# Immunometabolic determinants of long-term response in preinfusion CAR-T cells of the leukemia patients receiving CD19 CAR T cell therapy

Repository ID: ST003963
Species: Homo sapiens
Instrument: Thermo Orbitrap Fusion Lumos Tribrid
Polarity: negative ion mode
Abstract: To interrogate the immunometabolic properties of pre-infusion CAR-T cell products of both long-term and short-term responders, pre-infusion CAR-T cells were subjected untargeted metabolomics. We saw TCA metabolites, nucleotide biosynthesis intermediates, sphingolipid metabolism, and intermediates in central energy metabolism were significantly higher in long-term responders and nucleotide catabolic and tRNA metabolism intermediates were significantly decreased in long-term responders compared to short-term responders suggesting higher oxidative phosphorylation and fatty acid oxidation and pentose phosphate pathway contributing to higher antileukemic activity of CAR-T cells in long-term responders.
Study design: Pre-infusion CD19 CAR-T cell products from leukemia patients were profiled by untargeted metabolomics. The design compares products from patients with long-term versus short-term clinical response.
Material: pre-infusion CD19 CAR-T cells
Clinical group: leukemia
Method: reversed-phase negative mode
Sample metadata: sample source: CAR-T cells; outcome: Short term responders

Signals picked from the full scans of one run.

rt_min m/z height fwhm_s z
11.83 236.9799 2.6e5 13 -
11.83 477.0014 2.6e5 9 -
11.83 344.9818 2.4e5 11 -
11.83 501.0008 2.3e5 13 -
11.83 503.0166 2.3e5 12 -
11.83 549.0017 2.2e5 10 -
11.83 480.9943 2.2e5 13 -
11.83 242.9871 2.2e5 10 -
11.83 537.0198 2.2e5 13 -
11.83 410.9913 2.2e5 13 -
11.83 345.0000 2.2e5 7 -
11.83 490.9976 2.2e5 12 -
11.83 517.0132 2.1e5 11 -
11.83 424.9885 2.1e5 12 -
11.83 475.0039 2.1e5 12 -
11.83 284.9982 2.1e5 15 -
11.83 523.0041 2.1e5 12 -
11.83 543.0113 2.1e5 7 -
11.83 528.9944 2.0e5 8 -
11.83 368.9821 1.9e5 9 -
11.83 529.0143 1.9e5 6 -
11.83 400.9883 1.9e5 12 -
11.83 438.9861 1.9e5 10 -
11.83 375.0086 1.9e5 11 -
11.83 470.9914 1.9e5 11 -
11.83 514.9977 1.8e5 13 -
11.83 562.9966 1.8e5 7 -
11.83 575.0172 1.8e5 9 -
11.83 540.9950 1.7e5 11 -
11.83 527.0171 1.7e5 7 -
11.83 541.0145 1.6e5 13 -
11.83 557.0072 1.6e5 12 -
11.83 302.9890 1.6e5 13 -
11.83 509.0259 1.6e5 13 -
11.83 475.0234 1.5e5 12 -
11.83 252.9914 1.5e5 13 -
11.83 322.9787 1.5e5 11 -
11.83 440.9826 1.5e5 10 -
11.83 518.9914 1.5e5 16 -
11.83 525.0202 1.4e5 11 -
11.83 472.9881 1.4e5 12 -
11.83 361.0122 1.4e5 16 -
11.83 523.0233 1.4e5 14 -
11.83 461.0256 1.4e5 11 -
11.83 498.9854 1.3e5 12 -
11.83 245.0034 1.3e5 12 -
11.83 419.0338 1.3e5 14 -
11.83 511.0229 1.3e5 12 -
11.83 337.0114 1.3e5 18 -
11.83 561.0204 1.3e5 12 -
11.83 501.0201 1.2e5 13 -
11.83 508.9884 1.2e5 15 -
11.83 335.0147 1.2e5 17 -
11.83 425.0245 9.4e4 13 -
11.83 372.9760 8.3e4 11 -
11.84 471.0103 2.7e5 12 -
11.84 413.0062 2.4e5 16 -
11.84 407.0155 2.3e5 8 -
11.84 531.0108 2.2e5 13 -
11.84 236.9963 2.1e5 13 -
11.84 437.0244 2.1e5 16 -
11.84 516.9951 1.9e5 11 -
11.84 591.0125 1.7e5 11 -
11.84 224.9962 1.7e5 13 -
11.84 197.0042 1.5e5 18 -
11.84 462.9862 1.5e5 10 -
11.84 573.0010 1.5e5 12 -
11.84 587.0167 1.5e5 8 -
11.84 295.0012 1.5e5 12 -
11.84 447.0282 1.4e5 16 -
11.84 293.1799 1.4e5 7 -
11.84 473.0259 1.4e5 16 -
11.84 390.9858 1.4e5 12 -
11.84 589.0151 1.3e5 9 -
11.84 393.0188 1.2e5 14 -
11.84 512.9821 1.2e5 7 -
11.84 360.9769 9.8e4 7 -
11.84 454.9802 8.6e4 11 -
11.85 162.9991 2.6e5 13 -
11.85 354.9846 2.6e5 12 -
11.85 366.9845 2.2e5 13 -
11.85 118.9928 2.1e5 11 -
11.85 283.1377 1.9e5 8 -
11.85 555.0099 1.8e5 11 -
11.85 457.0132 1.8e5 12 -
11.85 314.9910 1.8e5 13 -
11.85 539.0178 1.7e5 14 -
11.85 452.9825 1.7e5 11 -
11.85 476.9828 1.6e5 14 -
11.85 545.0074 1.6e5 13 -
11.85 542.9916 1.6e5 14 -
11.85 286.9768 1.5e5 13 -
11.85 537.0005 1.2e5 12 -
11.85 639.0147 1.1e5 5 -
11.86 353.2011 2.5e5 7 -
11.86 355.0207 2.1e5 15 -
11.86 495.0298 1.7e5 11 -
11.86 535.0236 1.7e5 15 -
11.86 254.9873 1.5e5 4 -
11.86 271.0014 1.3e5 13 -
